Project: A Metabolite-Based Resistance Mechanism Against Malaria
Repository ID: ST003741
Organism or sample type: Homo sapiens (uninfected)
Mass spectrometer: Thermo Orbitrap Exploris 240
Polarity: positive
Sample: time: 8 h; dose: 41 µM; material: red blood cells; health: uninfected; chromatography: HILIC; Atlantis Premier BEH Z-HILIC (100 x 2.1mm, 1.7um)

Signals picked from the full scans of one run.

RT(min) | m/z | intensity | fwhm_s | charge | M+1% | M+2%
0.75 | 433.1988 | 1.3e5 | 6 | - | - | -
0.75 | 601.4389 | 1.2e5 | 3 | - | - | -
0.75 | 546.8751 | 1.1e5 | 7 | - | - | -
0.75 | 377.3253 | 1.1e5 | 6 | - | - | -
0.75 | 810.5557 | 8.8e4 | 5 | - | - | -
0.75 | 579.4250 | 8.8e4 | 4 | - | - | -
0.75 | 524.8618 | 7.5e4 | 5 | - | - | -
0.75 | 420.3313 | 6.5e4 | 18 | - | - | -
0.75 | 590.3877 | 5.8e4 | 5 | - | - | -
0.76 | 336.3104 | 4.9e5 | 6 | 1 | 23 | -
0.76 | 600.4671 | 4.9e5 | 6 | 1 | 34 | -
0.76 | 482.4043 | 3.5e5 | 6 | 1 | 21 | -
0.76 | 418.2430 | 3.3e5 | 5 | - | - | -
0.76 | 644.4933 | 3.3e5 | 6 | 1 | 37 | -
0.76 | 452.3938 | 3.2e5 | 6 | 1 | 23 | -
0.76 | 688.5188 | 2.8e5 | 5 | - | - | -
0.76 | 524.3602 | 2.6e5 | 4 | - | - | -
0.76 | 378.3572 | 2.4e5 | 5 | - | - | -
0.76 | 296.2579 | 2.3e5 | 6 | - | - | -
0.76 | 408.3676 | 2.2e5 | 6 | 1 | 28 | -
0.76 | 495.3462 | 2.1e5 | 5 | - | - | -
0.76 | 319.2837 | 2.0e5 | 5 | - | - | -
0.76 | 496.4200 | 2.0e5 | 6 | - | - | -
0.76 | 722.5051 | 1.8e5 | 7 | 1 | 46 | -
0.76 | 485.2443 | 1.8e5 | 6 | 1 | 50 | -
0.76 | 628.4982 | 1.8e5 | 6 | - | - | -
0.76 | 780.4002 | 1.7e5 | 6 | - | - | -
0.76 | 615.2402 | 1.7e5 | 4 | - | - | -
0.76 | 568.3867 | 1.6e5 | 6 | - | - | -
0.76 | 570.4565 | 1.6e5 | 6 | 1 | 43 | -
0.76 | 440.2108 | 1.6e5 | 5 | - | - | -
0.76 | 678.4777 | 1.6e5 | 5 | - | - | -
0.76 | 838.4414 | 1.5e5 | 6 | - | - | -
0.76 | 732.5457 | 1.5e5 | 6 | - | - | -
0.76 | 747.5327 | 1.3e5 | 5 | - | - | -
0.76 | 584.4721 | 1.3e5 | 8 | - | - | -
0.76 | 622.3419 | 1.3e5 | 5 | - | - | -
0.76 | 762.3894 | 1.2e5 | 5 | - | - | -
0.76 | 400.3050 | 1.2e5 | 7 | - | - | -
0.76 | 614.4827 | 1.2e5 | 8 | - | - | -
